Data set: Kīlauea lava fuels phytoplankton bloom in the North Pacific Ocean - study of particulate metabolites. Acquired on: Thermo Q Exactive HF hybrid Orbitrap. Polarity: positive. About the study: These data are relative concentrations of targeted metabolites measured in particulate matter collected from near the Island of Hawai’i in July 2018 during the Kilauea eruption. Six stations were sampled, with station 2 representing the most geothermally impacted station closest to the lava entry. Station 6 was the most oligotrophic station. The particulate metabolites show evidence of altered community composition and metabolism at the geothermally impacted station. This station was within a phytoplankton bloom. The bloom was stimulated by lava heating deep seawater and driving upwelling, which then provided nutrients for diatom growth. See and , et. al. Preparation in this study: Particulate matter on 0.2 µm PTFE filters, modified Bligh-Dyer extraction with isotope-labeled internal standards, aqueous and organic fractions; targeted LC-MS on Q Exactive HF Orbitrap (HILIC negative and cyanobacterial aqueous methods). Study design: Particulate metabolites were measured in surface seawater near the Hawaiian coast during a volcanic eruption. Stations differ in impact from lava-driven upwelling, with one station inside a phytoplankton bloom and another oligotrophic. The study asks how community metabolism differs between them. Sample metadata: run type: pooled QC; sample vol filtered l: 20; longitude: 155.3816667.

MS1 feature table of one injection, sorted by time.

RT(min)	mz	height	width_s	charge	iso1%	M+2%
0.80	402.7642	9.4e4	3	-	-	-
0.80	274.8209	8.2e4	4	-	-	-
0.81	251.9401	7.2e5	9	-	-	-
0.81	228.9241	5.6e5	10	-	-	-
0.81	122.5474	3.4e5	9	-	-	-
0.81	166.9163	3.0e5	9	-	-	-
0.81	129.0524	2.5e5	4	-	-	-
0.81	226.8910	1.9e5	9	-	-	-
0.81	148.0427	5.7e5	5	-	-	-
0.81	229.9581	3.7e5	10	-	-	-
0.81	130.0976	3.1e5	2	-	-	-
0.81	183.9652	1.1e5	5	-	-	-
0.81	119.0360	8.7e4	1	-	-	-
0.82	191.0541	4.9e5	4	-	-	-
0.82	130.0500	4.6e5	2	-	-	-
0.82	168.1019	3.8e5	4	-	-	-
0.82	166.0533	2.5e5	4	-	-	-
0.82	364.8106	2.0e5	4	-	-	-
0.82	258.9803	1.4e5	3	-	-	-
0.82	271.1289	1.2e5	2	-	-	-
0.82	192.1595	1.1e5	2	-	-	-
0.82	348.1483	9.6e4	3	-	-	-
0.82	168.0880	2.5e5	2	-	-	-
0.82	267.9176	2.4e5	9	-	-	-
0.82	351.1165	1.3e5	2	-	-	-
0.82	123.1170	7.7e4	4	-	-	-
0.82	220.9346	6.8e4	3	-	-	-
0.83	122.0602	2.9e5	3	-	-	-
0.83	306.8519	2.8e5	6	-	-	-
0.83	144.9344	9.8e4	10	-	-	-
0.83	239.9167	8.3e4	4	-	-	-
0.83	120.0234	1.6e5	2	-	-	-
0.83	163.0787	1.1e5	2	-	-	-
0.83	166.1207	8.0e4	1	-	-	-
0.84	352.8448	1.9e5	5	-	-	-
0.84	313.9106	1.7e5	7	-	-	-
0.84	244.9016	1.3e5	8	-	-	-
0.84	257.8887	8.2e4	5	-	-	-
0.84	144.1383	6.8e4	4	-	-	-
0.84	174.5268	5.6e4	3	-	-	-
0.85	207.0687	8.3e5	3	-	-	-
0.85	168.0961	4.3e5	2	-	-	-
0.85	284.8699	3.2e5	6	-	-	-
0.85	175.1190	2.4e5	3	-	-	-
0.85	330.1592	1.1e5	3	-	-	-
0.85	323.0912	1.1e5	22	-	-	-
0.85	104.0307	1.0e5	3	-	-	-
0.85	230.9218	7.9e4	4	-	-	-
0.85	338.9596	7.0e4	2	-	-	-
0.85	144.6052	2.2e5	3	-	-	-
0.85	332.9552	1.2e5	4	-	-	-
0.85	227.9829	6.9e4	3	-	-	-
0.86	99.0558	3.1e5	43	-	-	-
0.86	145.0496	1.5e5	5	-	-	-
0.86	659.3112	1.2e5	2	-	-	-
0.86	181.0717	8.8e4	3	-	-	-
0.86	180.0730	6.0e5	11	-	-	-
0.86	262.0496	2.3e5	30	-	-	-
0.86	125.0963	2.1e5	39	-	-	-
0.86	290.0611	2.0e5	3	-	-	-
0.86	245.1497	1.2e5	2	-	-	-
0.86	146.1540	1.2e5	2	-	-	-
0.86	330.8630	1.0e5	4	-	-	-
0.86	157.0472	7.3e4	2	-	-	-
0.87	262.8880	3.5e5	13	-	-	-
0.87	218.1387	3.3e5	4	-	-	-
0.87	146.0924	2.8e5	2	-	-	-
0.87	221.0078	2.7e5	25	-	-	-
0.87	97.0653	1.7e5	87	-	-	-
0.87	316.9777	1.6e5	6	-	-	-
0.87	235.9068	9.4e4	4	-	-	-
0.87	163.0186	6.8e4	3	-	-	-
0.87	202.9972	7.3e5	21	1	13	13
0.87	125.0790	6.1e5	2	-	-	-
0.87	205.0894	5.6e5	2	-	-	-
0.87	177.0580	3.1e5	2	-	-	-
0.87	97.0844	3.0e5	2	-	-	-
0.87	250.0799	2.2e5	2	-	-	-
0.87	127.0755	1.8e5	56	-	-	-
0.87	107.0859	9.5e4	39	-	-	-
0.87	126.9722	6.7e4	2	-	-	-
0.87	315.9437	6.5e4	3	-	-	-
0.88	190.1438	8.2e5	2	-	-	-
0.88	212.0741	7.2e5	46	-	-	-
0.88	228.0978	3.9e5	2	-	-	-
0.88	168.5650	3.1e5	21	-	-	-
0.88	613.1598	2.8e5	1	-	-	-
0.88	851.2640	2.4e5	1	-	-	-
0.88	196.0969	2.3e5	3	-	-	-
0.88	113.0600	2.2e5	10	-	-	-
0.88	120.9811	1.6e5	48	-	-	-
0.88	234.0972	1.6e5	1	-	-	-
0.88	125.0599	1.5e5	47	-	-	-
0.88	197.9922	1.2e5	30	-	-	-
0.88	199.1693	9.0e4	45	-	-	-
0.88	109.0652	8.6e4	53	-	-	-
0.88	238.0674	8.5e4	4	-	-	-
0.88	309.9392	7.7e4	3	-	-	-
0.88	228.1343	6.7e5	1	-	-	-
0.88	172.1332	6.6e5	3	-	-	-
0.88	348.0705	6.4e5	2	-	-	-
0.88	102.9707	4.4e5	152	-	-	-
0.88	491.2240	3.9e5	1	-	-	-
0.88	332.0755	3.8e5	1	-	-	-
0.88	416.1706	3.3e5	1	-	-	-
0.88	370.0527	2.2e5	1	-	-	-
0.88	269.1608	2.2e5	2	-	-	-
0.88	219.1340	1.5e5	3	-	-	-
0.88	276.1555	1.5e5	2	-	-	-
0.88	245.1553	1.2e5	1	-	-	-
0.88	155.1067	1.1e5	36	-	-	-
0.88	222.9196	1.0e5	5	-	-	-
0.88	143.0702	7.7e4	6	-	-	-
0.88	163.0754	6.4e4	28	-	-	-
0.89	533.2391	7.4e5	1	2	53	-
0.89	182.1176	6.9e5	2	-	-	-
0.89	260.1970	6.5e5	2	-	-	-
0.89	317.1345	5.3e5	2	-	-	-
0.89	202.1074	5.0e5	2	-	-	-
0.89	158.1540	3.8e5	1	-	-	-
0.89	480.2007	3.7e5	2	-	-	-
0.89	345.0460	3.6e5	1	-	-	-
0.89	173.1001	3.0e5	1	-	-	-
0.89	313.1373	2.7e5	1	-	-	-
0.89	130.0864	2.7e5	2	-	-	-
0.89	101.1078	2.3e5	1	-	-	-
0.89	212.1282	2.2e5	2	-	-	-
0.89	101.0602	2.1e5	20	-	-	-
0.89	99.0445	2.0e5	4	-	-	-
0.89	169.0972	1.9e5	1	-	-	-
0.89	109.1016	1.5e5	53	-	-	-
0.89	97.0289	1.2e5	9	-	-	-
0.89	252.1443	1.1e5	3	-	-	-
0.89	173.1158	1.0e5	1	-	-	-
0.89	209.1264	1.0e5	3	-	-	-
0.89	236.1495	8.7e4	2	-	-	-
0.89	183.0765	6.9e5	2	-	-	-
0.89	184.1333	5.9e5	2	-	-	-
0.89	126.0664	4.6e5	2	-	-	-
0.89	206.0757	3.9e5	1	-	-	-
0.89	586.2769	3.8e5	2	-	-	-
0.89	351.1164	3.5e5	2	-	-	-
0.89	597.2683	2.8e5	2	-	-	-
0.89	245.0988	2.7e5	1	-	-	-
0.89	236.0951	1.9e5	1	-	-	-
0.89	213.1234	1.8e5	2	-	-	-
0.89	258.1450	1.4e5	1	-	-	-
0.89	228.1232	1.0e5	1	-	-	-
0.89	140.0682	9.9e4	15	-	-	-
0.89	98.0605	7.2e4	9	-	-	-
0.89	185.1537	6.7e4	49	-	-	-
0.90	202.1802	6.3e5	2	-	-	-
0.90	194.1289	4.9e5	1	-	-	-
0.90	250.6002	4.8e5	2	-	-	-
0.90	402.1622	3.6e5	1	-	-	-
0.90	465.1220	3.5e5	2	-	-	-
0.90	308.9542	3.3e5	3	-	-	-
0.90	229.1548	3.0e5	2	-	-	-
0.90	180.1363	2.8e5	2	-	-	-
0.90	159.0653	2.4e5	2	-	-	-
0.90	500.1935	2.3e5	2	-	-	-
0.90	246.9635	2.3e5	2	-	-	-
0.90	286.9723	1.8e5	2	-	-	-
0.90	273.1445	1.6e5	1	-	-	-
0.90	229.1183	1.3e5	3	-	-	-
0.90	241.0295	1.3e5	2	-	-	-
0.90	157.0538	1.2e5	1	-	-	-
0.90	224.0918	1.1e5	2	-	-	-
0.90	231.0265	1.1e5	1	-	-	-
0.90	260.9457	1.1e5	1	-	-	-
0.90	302.9373	8.3e4	2	-	-	-
0.90	185.0421	6.8e4	16	-	-	-
0.90	232.0605	8.4e5	2	-	-	-
0.90	209.0446	7.3e5	2	1	13	13
0.90	191.0339	6.2e5	2	-	-	-
0.90	288.1919	6.1e5	2	-	-	-
0.90	243.0592	4.6e5	2	-	-	-
0.90	267.0802	4.1e5	1	-	-	-
0.90	204.1595	4.0e5	2	-	-	-
0.90	127.0326	4.0e5	2	-	-	-
0.90	283.0577	3.9e5	1	-	-	-
0.90	137.0588	3.6e5	2	-	-	-
0.90	179.0165	3.5e5	2	-	-	-
0.90	244.0137	3.4e5	2	-	-	-
0.90	233.1496	2.8e5	2	-	-	-
0.90	246.1449	2.8e5	2	-	-	-
0.90	306.0044	2.8e5	2	-	-	-
0.90	220.0431	2.6e5	2	-	-	-
0.90	311.0566	2.5e5	1	-	-	-
0.90	308.1067	2.4e5	2	-	-	-
0.90	289.0621	2.4e5	1	-	-	-
0.90	131.0386	2.3e5	2	-	-	-
0.90	460.1663	2.2e5	1	-	-	-
0.90	198.0075	1.9e5	2	-	-	-
0.90	284.0224	1.9e5	2	-	-	-
0.90	162.9978	1.8e5	2	-	-	-
0.90	305.0397	1.8e5	1	-	-	-
0.90	114.0447	1.8e5	1	-	-	-
0.90	125.5526	1.7e5	2	-	-	-
0.90	122.0334	1.7e5	2	-	-	-
